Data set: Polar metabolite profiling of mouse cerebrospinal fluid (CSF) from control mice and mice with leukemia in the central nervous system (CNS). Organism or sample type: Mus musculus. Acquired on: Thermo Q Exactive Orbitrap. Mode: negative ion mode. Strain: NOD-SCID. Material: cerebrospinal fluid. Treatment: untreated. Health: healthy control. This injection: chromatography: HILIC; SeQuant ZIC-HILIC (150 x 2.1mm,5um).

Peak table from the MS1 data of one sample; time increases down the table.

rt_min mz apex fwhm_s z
8.62 503.071 1.2e6 8 1
8.62 165.067 1.2e6 6 -
8.62 293.069 9.4e5 10 -
8.62 315.036 7.8e5 6 -
8.62 278.928 7.5e5 5 -
8.62 163.048 7.3e5 6 -
8.62 232.047 7.2e5 5 -
8.62 461.044 5.9e5 3 -
8.62 292.087 5.7e5 5 -
8.62 264.061 4.8e5 8 -
8.62 411.079 4.5e5 5 -
8.64 135.072 4.9e6 11 -
8.64 321.046 4.6e6 17 1
8.64 229.977 2.5e6 41 -
8.64 262.056 2.4e6 5 -
8.64 163.080 2.2e6 14 -
8.64 343.052 1.8e6 19 -
8.64 135.047 1.6e6 6 -
8.64 315.094 1.3e6 8 -
8.64 189.041 1.2e6 8 -
8.64 135.011 1.2e6 11 -
8.64 262.062 1.0e6 6 -
8.64 302.052 9.3e5 8 -
8.64 365.073 8.6e5 5 -
8.64 238.049 8.3e5 10 -
8.64 531.066 8.2e5 10 -
8.64 374.113 8.1e5 5 -
8.64 230.067 7.5e5 8 -
8.64 287.041 6.4e5 5 -
8.64 304.068 5.9e5 6 -
8.64 279.180 5.8e5 10 -
8.64 259.057 5.6e5 6 -
8.64 343.089 5.5e5 5 -
8.64 275.054 5.5e5 11 -
8.64 513.058 5.5e5 5 -
8.64 403.089 5.2e5 6 -
8.64 558.998 4.6e5 5 -
8.66 426.938 4.7e5 6 -
8.67 277.057 4.6e6 13 -
8.67 155.012 3.7e6 16 -
8.67 279.037 2.7e6 11 -
8.67 185.009 2.6e6 22 -
8.67 134.989 2.3e6 8 -
8.67 179.056 2.1e6 11 -
8.67 157.009 1.5e6 10 -
8.67 331.068 1.3e6 11 -
8.67 347.062 1.3e6 13 1
8.67 199.025 1.2e6 10 -
8.67 202.036 1.2e6 6 -
8.67 241.036 1.2e6 8 -
8.67 495.080 1.2e6 11 -
8.67 249.062 1.2e6 8 -
8.67 354.068 1.2e6 8 -
8.67 467.085 1.1e6 11 -
8.67 286.057 1.1e6 6 -
8.67 249.042 1.1e6 9 -
8.67 277.037 1.0e6 8 -
8.67 257.031 9.2e5 5 -
8.67 326.074 7.6e5 5 -
8.67 421.080 7.6e5 5 -
8.67 333.019 7.2e5 5 -
8.67 220.984 7.0e5 5 -
8.67 387.058 6.9e5 8 -
8.67 229.036 6.9e5 5 -
8.67 397.080 6.6e5 6 -
8.67 315.057 6.2e5 5 -
8.67 236.078 5.6e5 6 -
8.67 277.944 5.2e5 5 -
8.67 286.003 5.1e5 6 -
8.67 247.027 4.8e5 5 -
8.67 239.020 4.6e5 5 -
8.67 441.035 4.5e5 6 -
8.70 224.941 4.5e6 7 -
8.70 311.062 3.5e6 5 1
8.70 160.025 2.6e6 27 -
8.70 334.058 1.6e6 6 -
8.70 362.054 1.5e6 8 -
8.70 113.024 1.5e6 10 -
8.70 353.090 1.1e6 5 -
8.70 289.029 9.6e5 7 -
8.70 376.061 7.6e5 6 -
8.70 363.057 7.5e5 6 -
8.70 494.084 7.0e5 5 -
8.70 348.057 6.5e5 8 -
8.70 419.064 6.1e5 5 -
8.70 283.987 5.5e5 10 -
8.71 316.068 2.6e6 13 1
8.71 481.101 7.0e5 10 -
8.72 289.037 5.5e6 7 1
8.72 226.938 5.4e6 7 -
8.72 351.075 3.4e6 10 1
8.72 309.082 3.0e6 10 1
8.72 335.063 2.8e6 15 -
8.72 378.073 2.6e6 8 -
8.72 469.029 1.7e6 6 -
8.72 288.041 1.7e6 7 -
8.72 144.007 1.6e6 10 -
8.72 72.993 1.4e6 10 -
8.72 375.999 1.3e6 10 1
8.72 350.080 1.1e6 10 -
